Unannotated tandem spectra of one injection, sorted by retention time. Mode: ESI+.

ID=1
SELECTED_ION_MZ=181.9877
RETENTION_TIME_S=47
peak_mz|abundance (%)
97.9675|74
113.0576|35
123.0780|42
141.9594|100
159.9658|48
163.1145|32
165.0995|40
177.9739|41
$$$$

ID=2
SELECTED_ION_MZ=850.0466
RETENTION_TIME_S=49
peak_mz|abundance (%)
236.9598|4
248.9211|4
258.9497|3
288.0111|3
299.9316|3
319.9379|3
320.9151|4
339.9330|4
390.9748|2
431.9447|3
460.9865|3
471.9537|3
482.0122|3
543.9521|7
563.9601|3
655.9749|5
675.9752|9
676.9890|3
807.9997|100
809.0001|14
809.9952|3
850.0450|46
$$$$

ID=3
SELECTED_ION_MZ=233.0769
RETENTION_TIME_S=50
peak_mz|abundance (%)
109.0627|4
165.0513|5
204.9291|5
233.0772|100
$$$$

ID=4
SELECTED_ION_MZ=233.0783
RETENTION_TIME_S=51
peak_mz|abundance (%)
201.9980|42
217.1415|100
$$$$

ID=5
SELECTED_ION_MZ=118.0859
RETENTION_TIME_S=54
peak_mz|abundance (%)
118.0283|13
118.0844|100
118.1112|5
$$$$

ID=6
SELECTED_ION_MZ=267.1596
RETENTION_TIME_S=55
peak_mz|abundance (%)
127.0719|58
130.0584|84
137.0995|79
141.0871|73
207.0919|33
208.1162|57
225.2246|87
227.0060|42
231.1330|60
245.1092|63
249.1487|100
251.2186|52
265.1803|42
$$$$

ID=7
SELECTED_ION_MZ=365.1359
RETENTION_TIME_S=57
peak_mz|abundance (%)
196.1251|3
205.0842|9
206.0750|10
210.0576|6
251.0726|7
265.1372|8
303.0901|7
317.1008|6
342.1689|8
347.3195|4
355.2029|8
363.1832|19
363.2265|10
365.1392|100
$$$$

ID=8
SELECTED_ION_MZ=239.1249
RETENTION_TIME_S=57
peak_mz|abundance (%)
163.0763|100
181.0527|47
181.1916|33
205.0432|36
223.1992|56
$$$$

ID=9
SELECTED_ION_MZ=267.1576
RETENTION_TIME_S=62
peak_mz|abundance (%)
153.1252|57
165.0844|76
175.1103|13
179.9832|56
183.0997|86
197.1302|56
201.0778|100
213.1872|56
214.0294|37
245.1001|37
249.1433|51
258.1571|65
$$$$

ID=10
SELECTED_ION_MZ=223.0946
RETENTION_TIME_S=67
peak_mz|abundance (%)
83.0487|89
182.9825|100
196.0238|70
219.0266|87
$$$$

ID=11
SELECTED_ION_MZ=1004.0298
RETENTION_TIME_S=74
peak_mz|abundance (%)
119.9905|7
225.1061|14
227.2490|4
229.9207|8
251.0817|7
411.9456|13
619.9250|7
628.0023|7
677.2068|7
693.8970|7
715.0175|5
744.7870|8
761.4038|2
790.0004|8
802.0333|10
944.0019|100
944.9906|19
945.9970|10
971.1593|10
973.2125|6
$$$$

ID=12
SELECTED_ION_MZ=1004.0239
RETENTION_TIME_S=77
peak_mz|abundance (%)
180.0879|21
226.0570|13
237.1052|23
323.2260|11
331.1912|14
339.2148|14
464.6857|10
475.0066|12
493.9248|23
506.0539|9
513.1447|13
545.9762|15
636.0299|11
671.3805|7
680.1014|12
690.3159|13
707.0703|7
901.9672|10
943.9857|100
945.0061|19
945.9891|12
948.7858|10
$$$$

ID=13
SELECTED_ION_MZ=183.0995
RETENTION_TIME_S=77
peak_mz|abundance (%)
97.9667|5
98.9585|4
125.0643|4
141.9571|11
154.0659|4
155.1009|3
159.9669|16
165.0860|3
166.0908|3
167.1110|6
180.0166|4
183.0993|100
$$$$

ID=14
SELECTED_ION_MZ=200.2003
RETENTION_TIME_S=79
peak_mz|abundance (%)
119.0859|21
139.1158|27
181.1576|25
200.1968|100
$$$$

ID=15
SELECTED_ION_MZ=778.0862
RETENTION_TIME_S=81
peak_mz|abundance (%)
181.0215|23
225.9322|16
228.9357|13
235.9706|25
257.9263|14
265.0182|14
311.1905|20
329.1932|14
370.0248|22
389.9289|15
409.9479|12
429.9463|16
449.9604|23
478.1013|13
487.8801|14
507.8658|15
523.1156|16
525.2345|13
693.9915|100
694.9813|17
736.0373|21
778.0771|14
$$$$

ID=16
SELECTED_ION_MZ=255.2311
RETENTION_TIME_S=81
peak_mz|abundance (%)
81.0685|23
99.0090|26
111.0740|28
111.1147|35
115.0767|19
123.0567|6
135.1160|39
141.1633|13
151.0904|25
157.1202|55
164.1534|37
167.1385|43
177.0889|23
177.1660|42
181.1262|20
181.1563|33
219.2140|77
237.2276|100
239.1516|30
247.2243|26
255.2351|97
$$$$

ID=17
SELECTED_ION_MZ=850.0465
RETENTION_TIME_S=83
peak_mz|abundance (%)
175.9852|3
234.9648|3
247.0044|2
248.9174|3
297.9330|8
298.9279|3
317.1896|2
432.9305|2
471.9661|3
494.1761|2
523.9655|3
529.0592|2
543.9712|4
563.0947|2
563.9700|4
564.9637|4
655.9736|5
675.9750|15
789.9974|2
807.9981|100
809.0057|17
850.0529|29
$$$$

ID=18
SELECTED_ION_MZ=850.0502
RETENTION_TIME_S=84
peak_mz|abundance (%)
175.9817|2
245.9363|5
250.9125|3
256.9646|3
299.9396|3
324.9186|2
339.9394|4
344.9332|3
408.9236|3
411.9395|8
439.9908|3
524.9569|3
530.9807|2
543.9669|4
563.9763|5
564.9600|5
655.9813|4
675.9834|9
676.9791|2
808.0016|100
809.0077|12
850.0519|39
$$$$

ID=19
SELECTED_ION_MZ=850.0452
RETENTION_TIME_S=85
peak_mz|abundance (%)
221.9470|4
225.9272|3
227.0013|4
248.9245|4
299.9285|4
317.9402|3
319.9227|3
398.9949|3
411.9493|4
451.9630|6
460.9927|4
471.9679|4
543.9709|6
563.9713|8
583.9771|4
675.9832|23
695.9816|6
808.0022|100
809.0073|17
809.9919|4
811.1874|3
850.0496|46
$$$$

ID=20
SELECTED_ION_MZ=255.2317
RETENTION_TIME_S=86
peak_mz|abundance (%)
95.0870|45
103.0733|23
109.0878|21
125.1280|30
135.1208|31
141.1647|15
153.0143|31
171.1395|25
177.1635|25
196.0727|31
219.2133|47
220.2085|20
221.1877|30
237.2238|100
238.2269|39
238.9110|22
239.1614|19
242.0641|8
255.2288|84
$$$$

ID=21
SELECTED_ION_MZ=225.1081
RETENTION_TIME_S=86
peak_mz|abundance (%)
95.0823|38
161.0967|15
161.9979|59
167.1103|67
183.0955|74
189.0906|52
189.1364|58
191.1805|80
207.1115|100
$$$$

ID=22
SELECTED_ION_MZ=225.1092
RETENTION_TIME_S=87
peak_mz|abundance (%)
97.9594|100
111.0824|59
111.1140|98
129.9965|59
132.9636|65
208.1755|70
209.1253|45
213.0741|22
$$$$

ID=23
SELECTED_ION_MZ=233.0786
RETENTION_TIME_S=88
peak_mz|abundance (%)
173.1268|18
233.0780|100
$$$$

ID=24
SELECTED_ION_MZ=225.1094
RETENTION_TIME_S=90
peak_mz|abundance (%)
95.0841|76
97.1031|100
109.0974|88
153.1317|64
167.0718|44
190.1270|39
206.9713|36
$$$$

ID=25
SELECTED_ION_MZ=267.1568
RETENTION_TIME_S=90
peak_mz|abundance (%)
109.0960|12
123.1126|9
177.1651|14
232.1058|18
249.1471|11
249.2704|2
250.1430|7
251.0280|13
251.1741|12
251.2405|13
257.1520|10
262.1169|8
265.1572|9
265.2547|9
267.1533|100
$$$$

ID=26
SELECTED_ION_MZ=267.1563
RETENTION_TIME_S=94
peak_mz|abundance (%)
121.1013|16
129.0855|11
143.1073|11
171.1362|12
179.1379|9
181.0824|20
183.0948|7
185.1195|11
215.0162|11
248.2469|18
249.1068|7
251.2335|24
265.1428|12
267.1557|100
$$$$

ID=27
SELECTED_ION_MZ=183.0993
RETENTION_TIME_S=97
peak_mz|abundance (%)
109.0984|20
131.9717|2
136.0844|8
148.9769|6
159.9681|10
164.1451|4
165.0869|13
183.0984|100
$$$$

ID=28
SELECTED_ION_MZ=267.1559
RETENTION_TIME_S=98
peak_mz|abundance (%)
109.1047|20
111.1113|12
121.1011|12
164.1722|13
184.1044|18
197.0117|17
207.1720|10
214.1304|16
227.0888|21
232.1463|15
233.2294|10
237.8943|14
240.1853|10
249.0356|13
249.1039|10
249.2184|10
265.1244|10
265.1450|17
265.1826|13
267.1566|100
$$$$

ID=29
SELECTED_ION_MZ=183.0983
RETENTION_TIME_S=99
peak_mz|abundance (%)
97.9722|8
137.0930|14
170.0582|13
177.9793|10
183.0989|100
$$$$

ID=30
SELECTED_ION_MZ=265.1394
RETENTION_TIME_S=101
peak_mz|abundance (%)
123.0457|26
151.0777|26
158.0530|20
171.0235|20
229.0076|13
247.1926|16
248.1221|37
249.1850|17
259.1290|42
265.1399|100
$$$$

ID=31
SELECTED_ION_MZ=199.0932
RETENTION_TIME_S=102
peak_mz|abundance (%)
85.0984|63
131.9803|11
155.0676|100
174.9714|58
181.0468|30
181.0883|28
$$$$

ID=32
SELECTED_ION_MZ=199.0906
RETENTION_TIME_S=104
peak_mz|abundance (%)
140.0458|100
152.0359|27
155.0573|43
155.0726|79
163.1465|38
181.0839|35
183.1068|35
199.0919|41
$$$$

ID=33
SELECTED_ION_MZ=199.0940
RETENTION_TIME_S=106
peak_mz|abundance (%)
79.0540|85
94.0708|58
155.0688|69
181.0887|58
183.1019|69
199.0920|100
$$$$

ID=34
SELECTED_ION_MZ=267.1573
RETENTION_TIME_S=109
peak_mz|abundance (%)
94.9323|5
99.1198|26
177.1646|6
185.1333|21
209.0752|31
209.1198|14
227.1743|12
244.0127|4
249.1844|11
251.2269|15
267.1554|100
$$$$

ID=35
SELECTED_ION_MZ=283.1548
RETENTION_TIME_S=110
peak_mz|abundance (%)
126.1330|32
163.1400|47
164.1512|40
165.1307|36
177.1627|51
185.1372|53
188.9955|35
205.1964|46
209.1885|53
219.0997|40
223.0879|63
225.2193|100
235.1597|41
237.2178|42
242.9885|56
243.2309|100
244.2372|35
261.2436|50
265.2473|84
279.1433|60
281.1722|33
281.2507|51
$$$$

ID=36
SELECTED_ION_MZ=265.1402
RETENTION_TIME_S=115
peak_mz|abundance (%)
167.0693|13
167.1164|16
187.1084|11
205.0850|19
239.0876|21
249.1060|20
265.1428|100
$$$$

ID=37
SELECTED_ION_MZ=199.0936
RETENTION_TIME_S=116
peak_mz|abundance (%)
93.0677|37
124.0832|27
137.0230|28
155.0329|26
163.1433|17
169.1225|18
181.0875|100
$$$$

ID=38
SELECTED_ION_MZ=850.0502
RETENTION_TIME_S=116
peak_mz|abundance (%)
227.9284|3
228.9031|6
247.9400|3
248.9194|4
299.9319|3
308.9677|3
338.9286|3
351.9626|3
411.9467|5
431.9454|5
471.9591|4
523.9379|3
523.9769|3
543.9626|6
563.9741|5
655.9607|5
675.9785|13
676.9862|4
693.9905|3
808.0018|100
809.0108|14
850.0450|28
$$$$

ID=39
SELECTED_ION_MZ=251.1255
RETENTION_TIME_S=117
peak_mz|abundance (%)
171.0990|81
183.0260|100
195.1337|57
207.1021|57
209.0899|52
233.0884|51
$$$$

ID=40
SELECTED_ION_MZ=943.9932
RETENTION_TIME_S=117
peak_mz|abundance (%)
235.0329|7
281.1145|11
289.0351|7
297.2268|5
388.1556|12
424.4725|7
433.9243|5
483.1751|5
491.0208|3
501.1409|6
505.0401|5
523.1364|4
637.2745|5
656.0930|5
709.1129|3
762.0731|7
799.9212|5
814.1228|4
882.0015|5
899.2346|5
901.9800|5
943.9886|100
$$$$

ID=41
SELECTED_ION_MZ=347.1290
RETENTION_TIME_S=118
peak_mz|abundance (%)
123.0520|20
125.0555|17
163.0388|19
166.0539|7
170.0575|13
170.1249|12
185.0805|100
185.1951|5
186.0866|29
198.0628|13
211.0718|13
222.1602|11
231.0695|20
239.0713|12
328.0862|10
$$$$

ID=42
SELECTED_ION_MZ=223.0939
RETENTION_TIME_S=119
peak_mz|abundance (%)
81.0692|6
95.0836|4
99.0415|5
163.0635|5
183.9698|4
195.1233|5
207.1302|5
223.0906|100
$$$$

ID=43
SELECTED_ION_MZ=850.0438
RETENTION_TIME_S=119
peak_mz|abundance (%)
228.9106|4
236.9530|2
245.9465|3
248.9273|4
254.9744|2
299.9286|6
319.9348|5
338.9829|3
367.0049|3
370.9709|4
411.9417|4
451.9680|3
494.9414|3
655.9844|4
675.9729|7
676.9907|3
693.9880|3
695.9854|6
807.9988|100
809.0027|15
810.0015|3
850.0536|38
$$$$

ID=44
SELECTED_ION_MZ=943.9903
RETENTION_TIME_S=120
peak_mz|abundance (%)
247.9263|4
275.0698|6
300.9375|6
312.9600|12
357.0389|9
366.9504|6
369.1093|6
390.0467|5
467.1801|4
501.1679|6
507.1714|5
512.1818|8
588.9440|5
593.2129|6
601.1121|6
602.9229|6
656.0962|4
657.1787|9
733.1388|3
903.0736|7
921.9848|4
943.9863|100
$$$$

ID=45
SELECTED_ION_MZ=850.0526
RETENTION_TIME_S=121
peak_mz|abundance (%)
227.9355|4
245.9396|7
246.9257|4
247.9346|4
257.9450|4
283.0420|4
291.0970|4
299.9317|7
319.9339|8
431.9469|9
460.9931|3
472.9521|4
528.9660|4
543.9647|7
563.9626|7
583.9957|4
655.9599|6
675.9885|15
676.9829|4
808.0012|100
809.0076|24
850.0507|42
$$$$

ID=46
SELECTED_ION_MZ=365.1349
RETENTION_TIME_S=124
peak_mz|abundance (%)
83.0241|24
139.0715|20
167.0638|26
171.0924|13
179.0711|18
199.0570|17
250.0558|5
275.0647|18
277.1091|11
317.0947|10
319.1501|7
338.1939|9
355.2225|10
362.0942|4
363.1013|10
363.2245|6
363.3097|9
365.1340|100
$$$$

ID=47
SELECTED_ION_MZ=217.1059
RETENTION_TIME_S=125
peak_mz|abundance (%)
105.0366|48
122.0596|44
123.0796|68
157.1227|52
165.0862|20
173.0235|9
183.0989|72
200.0959|100
$$$$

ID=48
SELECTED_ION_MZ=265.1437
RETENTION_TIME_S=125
peak_mz|abundance (%)
111.1198|52
127.0746|63
147.1119|44
151.0747|58
157.0608|40
161.0990|43
175.0810|57
175.1129|64
177.0887|91
187.1058|62
193.0852|100
199.1071|62
201.1169|50
211.1055|53
219.1289|71
220.1377|61
229.1180|54
247.1283|90
248.1394|54
248.2370|52
249.1056|94
263.1969|40
$$$$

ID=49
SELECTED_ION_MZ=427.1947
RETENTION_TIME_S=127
peak_mz|abundance (%)
135.0734|15
137.0567|10
146.9946|17
171.0607|16
175.1181|14
183.0288|18
187.0748|17
197.0190|11
200.1115|10
203.1091|11
219.0608|11
219.1397|15
237.0340|13
244.1649|19
260.1254|12
264.7344|17
265.1400|100
266.1509|18
273.0539|10
334.0179|9
406.2963|10
425.2730|12
$$$$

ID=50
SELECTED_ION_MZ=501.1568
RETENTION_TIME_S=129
peak_mz|abundance (%)
137.0605|12
183.0558|4
208.0834|5
215.0554|4
225.1081|4
235.0675|4
241.1470|5
253.0662|4
263.1342|5
280.1228|4
283.1537|10
285.1058|4
285.2263|5
297.0674|5
303.1122|4
330.1630|7
337.1124|5
370.0919|4
438.3004|4
440.2781|4
453.1073|5
501.1521|100
$$$$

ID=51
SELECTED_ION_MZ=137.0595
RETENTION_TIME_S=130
peak_mz|abundance (%)
136.0713|5
137.0577|100
$$$$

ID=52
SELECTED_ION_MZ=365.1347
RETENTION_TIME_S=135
peak_mz|abundance (%)
164.1433|7
167.0691|27
168.0664|7
174.0033|10
185.0027|10
196.9548|7
202.0750|12
240.0249|12
243.0961|7
251.1038|17
307.1608|9
313.0997|12
320.1429|7
327.1799|7
331.2114|7
339.2185|11
343.0708|11
345.1204|12
347.0674|18
363.1606|9
363.2345|17
365.1312|100
$$$$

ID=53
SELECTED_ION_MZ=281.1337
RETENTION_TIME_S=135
peak_mz|abundance (%)
87.0419|12
109.0968|24
125.1298|14
169.0425|11
169.0698|12
169.0879|10
181.1527|12
186.0890|18
212.0537|20
219.1052|11
219.1346|17
221.0839|22
223.0950|14
223.1989|11
247.1365|10
250.8794|14
251.0328|24
263.0887|53
265.0931|10
265.1422|25
279.1913|10
281.1343|100
$$$$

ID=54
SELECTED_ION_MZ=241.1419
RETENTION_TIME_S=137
peak_mz|abundance (%)
113.0576|20
115.0821|18
133.0983|18
149.1394|19
152.0776|10
181.1171|14
183.1440|14
206.1274|12
223.1313|9
223.2008|11
225.1497|8
241.1436|100
$$$$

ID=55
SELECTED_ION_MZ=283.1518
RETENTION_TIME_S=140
peak_mz|abundance (%)
149.0996|7
149.1289|5
152.9889|7
154.1260|7
173.0636|7
195.0643|5
197.0572|6
205.1881|4
207.1066|9
219.2091|1
221.0843|7
225.2233|16
243.2258|16
245.2257|7
249.1071|8
265.1265|8
265.2561|4
273.1058|8
281.1345|6
283.1493|100
$$$$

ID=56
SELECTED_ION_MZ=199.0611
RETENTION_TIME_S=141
peak_mz|abundance (%)
107.0485|38
123.0421|31
137.0238|40
140.0488|44
151.0767|55
155.0705|30
173.0752|49
182.0833|40
199.0643|100
$$$$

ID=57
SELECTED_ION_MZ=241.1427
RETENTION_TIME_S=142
peak_mz|abundance (%)
97.0627|17
99.0458|17
111.0809|21
139.1073|14
141.1223|14
179.1319|6
180.0655|15
183.1111|20
195.0587|16
205.1938|17
207.1392|10
223.1329|20
223.1687|6
223.2078|14
225.1086|21
241.1457|100
$$$$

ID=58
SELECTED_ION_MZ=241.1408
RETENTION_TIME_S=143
peak_mz|abundance (%)
127.1473|7
149.1327|4
162.9881|8
187.9986|9
193.0544|12
193.1193|7
198.1350|11
200.1971|8
205.1206|13
207.1350|8
217.0729|5
219.1986|8
235.0851|12
241.1414|100
$$$$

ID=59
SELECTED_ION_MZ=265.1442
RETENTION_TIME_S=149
peak_mz|abundance (%)
109.0671|11
155.1100|7
158.9878|7
167.0733|8
175.0719|8
179.1045|8
187.0734|14
191.0720|8
203.0777|10
203.1061|15
203.1403|5
204.0747|9
217.1142|8
231.1030|9
231.1427|11
243.0310|6
245.1187|8
247.1385|6
249.1139|100
249.1447|6
255.1160|9
259.1143|14
$$$$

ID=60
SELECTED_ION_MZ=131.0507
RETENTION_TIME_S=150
peak_mz|abundance (%)
103.0556|100
$$$$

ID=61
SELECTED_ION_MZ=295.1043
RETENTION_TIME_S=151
peak_mz|abundance (%)
103.0399|22
107.0471|27
115.0367|26
121.0659|25
126.0998|25
133.0473|100
139.1459|22
141.1290|27
145.0485|27
148.0415|25
167.0927|29
171.1300|22
173.0620|45
181.0615|32
205.1925|19
215.1073|20
229.0647|32
235.0797|24
259.0758|30
277.1099|26
277.2306|19
295.1053|98
$$$$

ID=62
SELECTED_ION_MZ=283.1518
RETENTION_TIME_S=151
peak_mz|abundance (%)
125.1317|3
143.1025|5
158.0761|3
177.0918|3
177.1575|2
189.0836|3
191.0726|4
201.0033|3
211.0923|3
225.2290|3
243.2313|3
247.2052|3
257.0817|3
263.1000|4
263.1280|2
265.1430|12
266.1592|2
266.2567|4
267.1542|3
270.0863|3
281.1407|11
283.1504|100
$$$$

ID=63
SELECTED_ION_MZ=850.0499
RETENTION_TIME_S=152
peak_mz|abundance (%)
215.9648|5
228.9158|6
233.9075|5
249.1113|5
267.1662|4
299.9236|4
342.9438|5
411.9482|6
451.9730|6
483.0031|5
523.9703|4
543.9556|12
563.9807|22
583.9734|4
605.1795|6
605.2166|4
655.9882|7
675.9830|26
676.9977|7
808.0076|100
809.0176|18
850.0471|35
$$$$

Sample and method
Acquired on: maXis
Run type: blank
Study: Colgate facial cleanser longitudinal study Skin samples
